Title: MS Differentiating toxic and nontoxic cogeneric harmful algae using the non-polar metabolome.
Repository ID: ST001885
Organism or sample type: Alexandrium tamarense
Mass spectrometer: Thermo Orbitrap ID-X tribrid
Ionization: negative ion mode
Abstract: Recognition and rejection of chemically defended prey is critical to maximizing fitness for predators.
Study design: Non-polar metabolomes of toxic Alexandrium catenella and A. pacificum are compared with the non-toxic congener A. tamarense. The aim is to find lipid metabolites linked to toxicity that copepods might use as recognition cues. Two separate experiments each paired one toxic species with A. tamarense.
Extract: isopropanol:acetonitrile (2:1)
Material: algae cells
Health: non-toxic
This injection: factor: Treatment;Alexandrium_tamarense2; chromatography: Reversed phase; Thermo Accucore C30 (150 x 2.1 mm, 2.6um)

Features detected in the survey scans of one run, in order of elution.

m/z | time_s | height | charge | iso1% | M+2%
310.070 | 45 | 2.0e5 | - | - | -
213.964 | 45 | 2.0e5 | - | - | -
217.938 | 45 | 1.8e5 | - | - | -
298.849 | 45 | 1.5e5 | - | - | -
243.956 | 45 | 1.4e5 | - | - | -
471.835 | 45 | 1.4e5 | - | - | -
334.912 | 45 | 1.3e5 | - | - | -
363.941 | 45 | 1.2e5 | - | - | -
390.934 | 45 | 1.2e5 | - | - | -
274.896 | 45 | 1.2e5 | - | - | -
266.925 | 45 | 6.4e5 | 1 | 10 | -
243.874 | 45 | 5.9e5 | 1 | 9 | -
398.905 | 45 | 4.7e5 | - | - | -
480.863 | 45 | 3.9e5 | - | - | -
286.922 | 45 | 3.2e5 | - | - | -
314.854 | 45 | 2.9e5 | 1 | 22 | -
358.850 | 45 | 2.7e5 | - | - | -
233.928 | 45 | 2.6e5 | - | - | -
311.861 | 45 | 2.0e5 | - | - | -
227.967 | 45 | 1.9e5 | - | - | -
445.899 | 45 | 1.9e5 | - | - | -
474.036 | 45 | 1.6e5 | - | - | -
493.890 | 45 | 1.5e5 | - | - | -
302.828 | 45 | 1.5e5 | - | - | -
449.082 | 45 | 1.5e5 | - | - | -
378.847 | 45 | 1.5e5 | - | - | -
348.821 | 45 | 1.5e5 | - | - | -
380.844 | 45 | 1.5e5 | - | - | -
150.947 | 45 | 1.4e5 | - | - | -
586.810 | 45 | 1.3e5 | - | - | -
318.889 | 45 | 1.2e5 | - | - | -
300.831 | 45 | 1.2e5 | - | - | -
273.963 | 46 | 3.4e5 | - | - | -
324.883 | 46 | 2.7e5 | - | - | -
388.876 | 46 | 2.6e5 | 1 | 41 | 103
481.864 | 46 | 2.2e5 | - | - | -
516.084 | 46 | 2.1e5 | - | - | -
558.878 | 46 | 1.9e5 | 1 | 56 | -
182.930 | 46 | 1.6e5 | - | - | -
512.886 | 46 | 1.4e5 | - | - | -
596.839 | 46 | 1.4e5 | - | - | -
264.932 | 46 | 1.3e5 | - | - | -
550.848 | 46 | 1.2e5 | - | - | -
216.981 | 47 | 2.0e5 | - | - | -
344.059 | 48 | 2.5e5 | - | - | -
399.054 | 48 | 1.9e5 | - | - | -
266.044 | 48 | 1.9e5 | - | - | -
321.038 | 48 | 1.8e5 | - | - | -
212.911 | 48 | 1.6e5 | - | - | -
565.321 | 48 | 1.5e5 | - | - | -
389.937 | 48 | 1.5e5 | - | - | -
500.920 | 48 | 4.0e5 | 1 | 52 | 52
487.306 | 48 | 3.8e5 | 1 | 32 | 39
321.111 | 48 | 3.1e5 | - | - | -
401.107 | 48 | 2.5e5 | - | - | -
261.138 | 48 | 2.1e5 | - | - | -
373.111 | 48 | 2.1e5 | - | - | -
365.101 | 48 | 2.0e5 | - | - | -
339.153 | 48 | 1.9e5 | - | - | -
501.196 | 48 | 1.6e5 | - | - | -
231.885 | 48 | 1.6e5 | - | - | -
323.108 | 48 | 1.5e5 | - | - | -
279.064 | 48 | 1.4e5 | - | - | -
295.095 | 48 | 1.4e5 | - | - | -
429.102 | 48 | 1.3e5 | - | - | -
399.091 | 48 | 1.3e5 | - | - | -
279.101 | 48 | 1.2e5 | - | - | -
293.080 | 49 | 6.9e5 | - | - | -
393.168 | 49 | 6.8e5 | - | - | -
351.121 | 49 | 6.5e5 | 1 | 17 | 32
365.137 | 49 | 5.7e5 | 1 | 18 | 37
457.133 | 49 | 5.2e5 | 1 | 19 | -
363.121 | 49 | 5.1e5 | - | - | -
427.122 | 49 | 4.2e5 | - | - | -
349.142 | 49 | 4.1e5 | - | - | -
409.164 | 49 | 4.0e5 | - | - | -
379.116 | 49 | 4.0e5 | - | - | -
239.093 | 49 | 3.3e5 | - | - | -
405.132 | 49 | 3.2e5 | - | - | -
379.153 | 49 | 3.1e5 | - | - | -
343.139 | 49 | 3.0e5 | - | - | -
349.106 | 49 | 3.0e5 | - | - | -
399.127 | 49 | 3.0e5 | - | - | -
515.176 | 49 | 2.9e5 | - | - | -
437.159 | 49 | 2.9e5 | - | - | -
513.160 | 49 | 2.8e5 | - | - | -
413.106 | 49 | 2.5e5 | - | - | -
309.093 | 49 | 2.5e5 | - | - | -
411.127 | 49 | 2.4e5 | - | - | -
443.117 | 49 | 2.4e5 | - | - | -
275.824 | 49 | 2.4e5 | - | - | -
423.143 | 49 | 2.3e5 | - | - | -
423.179 | 49 | 2.2e5 | - | - | -
451.175 | 49 | 2.2e5 | - | - | -
337.106 | 49 | 2.2e5 | - | - | -
333.111 | 49 | 2.1e5 | - | - | -
295.077 | 49 | 2.1e5 | - | - | -
323.090 | 49 | 2.0e5 | - | - | -
361.106 | 49 | 2.0e5 | - | - | -
449.159 | 49 | 2.0e5 | - | - | -
445.133 | 49 | 1.9e5 | - | - | -
363.158 | 49 | 1.9e5 | - | - | -
479.170 | 49 | 1.8e5 | - | - | -
435.143 | 49 | 1.8e5 | - | - | -
395.148 | 49 | 1.7e5 | - | - | -
365.118 | 49 | 1.7e5 | - | - | -
367.116 | 49 | 1.6e5 | - | - | -
353.137 | 49 | 1.6e5 | - | - | -
357.080 | 49 | 1.6e5 | - | - | -
335.090 | 49 | 1.5e5 | - | - | -
341.124 | 49 | 1.5e5 | - | - | -
361.142 | 49 | 1.4e5 | - | - | -
347.090 | 49 | 1.4e5 | - | - | -
309.111 | 49 | 1.3e5 | - | - | -
507.201 | 49 | 1.3e5 | - | - | -
411.091 | 49 | 1.2e5 | - | - | -
441.138 | 49 | 7.1e5 | 1 | 20 | -
407.148 | 49 | 6.1e5 | 1 | 18 | 30
421.164 | 49 | 5.0e5 | 1 | 22 | 31
471.149 | 49 | 4.8e5 | 1 | 22 | -
471.186 | 49 | 4.7e5 | - | - | -
455.154 | 49 | 4.6e5 | - | - | -
297.134 | 49 | 4.1e5 | - | - | -
487.180 | 49 | 3.9e5 | - | - | -
377.137 | 49 | 3.7e5 | - | - | -
393.132 | 49 | 3.7e5 | - | - | -
173.030 | 49 | 3.6e5 | - | - | -
407.184 | 49 | 3.3e5 | - | - | -
391.153 | 49 | 3.3e5 | - | - | -
457.170 | 49 | 3.2e5 | - | - | -
479.206 | 49 | 3.1e5 | - | - | -
335.127 | 49 | 3.1e5 | - | - | -
427.159 | 49 | 3.1e5 | - | - | -
415.122 | 49 | 2.9e5 | - | - | -
439.123 | 49 | 2.8e5 | - | - | -
433.164 | 49 | 2.7e5 | - | - | -
469.133 | 49 | 2.7e5 | - | - | -
207.837 | 49 | 2.7e5 | - | - | -
485.201 | 49 | 2.6e5 | - | - | -
419.148 | 49 | 2.6e5 | - | - | -
453.138 | 49 | 2.6e5 | - | - | -
451.211 | 49 | 2.4e5 | - | - | -
375.121 | 49 | 2.2e5 | - | - | -
447.180 | 49 | 2.2e5 | - | - | -
295.119 | 49 | 1.8e5 | - | - | -
425.107 | 49 | 1.8e5 | - | - | -
253.109 | 49 | 1.7e5 | - | - | -
391.116 | 49 | 1.7e5 | - | - | -
569.185 | 49 | 1.6e5 | - | - | -
461.159 | 49 | 1.6e5 | - | - | -
381.132 | 49 | 1.5e5 | - | - | -
485.128 | 49 | 1.5e5 | - | - | -
381.113 | 49 | 1.4e5 | - | - | -
463.099 | 49 | 1.4e5 | - | - | -
553.192 | 49 | 1.4e5 | - | - | -
487.144 | 49 | 1.4e5 | - | - | -
367.153 | 49 | 1.4e5 | - | - | -
511.144 | 49 | 1.3e5 | - | - | -
429.177 | 49 | 1.3e5 | - | - | -
355.072 | 49 | 1.2e5 | - | - | -
485.165 | 50 | 7.0e5 | 1 | 22 | -
153.868 | 50 | 6.9e5 | - | - | -
499.181 | 50 | 6.6e5 | - | - | -
155.865 | 50 | 5.8e5 | - | - | -
443.154 | 50 | 5.8e5 | 1 | 21 | 22
413.143 | 50 | 4.1e5 | - | - | -
497.165 | 50 | 3.7e5 | 1 | 24 | -
527.212 | 50 | 3.2e5 | - | - | -
541.192 | 50 | 3.2e5 | - | - | -
497.335 | 50 | 3.0e5 | - | - | -
389.137 | 50 | 3.0e5 | - | - | -
501.160 | 50 | 2.9e5 | - | - | -
435.179 | 50 | 2.8e5 | - | - | -
527.176 | 50 | 2.7e5 | - | - | -
205.840 | 50 | 2.6e5 | - | - | -
257.104 | 50 | 2.6e5 | - | - | -
425.143 | 50 | 2.5e5 | - | - | -
529.191 | 50 | 2.4e5 | - | - | -
455.118 | 50 | 2.3e5 | - | - | -
347.126 | 50 | 2.2e5 | - | - | -
499.144 | 50 | 2.2e5 | - | - | -
557.221 | 50 | 2.2e5 | - | - | -
459.149 | 50 | 2.1e5 | - | - | -
383.096 | 50 | 1.8e5 | - | - | -
305.080 | 50 | 1.6e5 | - | - | -
557.185 | 50 | 1.6e5 | - | - | -
949.671 | 50 | 1.6e5 | - | - | -
405.057 | 50 | 1.6e5 | - | - | -
339.145 | 50 | 1.6e5 | - | - | -
421.127 | 50 | 1.5e5 | - | - | -
433.089 | 50 | 1.5e5 | - | - | -
337.124 | 50 | 1.4e5 | - | - | -
267.124 | 50 | 1.3e5 | - | - | -
495.201 | 50 | 1.2e5 | - | - | -
317.160 | 50 | 1.2e5 | - | - | -
425.159 | 50 | 1.2e5 | - | - | -
543.207 | 50 | 4.5e5 | 1 | 29 | -
513.196 | 50 | 3.5e5 | 1 | 29 | -
449.195 | 50 | 3.0e5 | - | - | -
345.155 | 50 | 2.7e5 | - | - | -
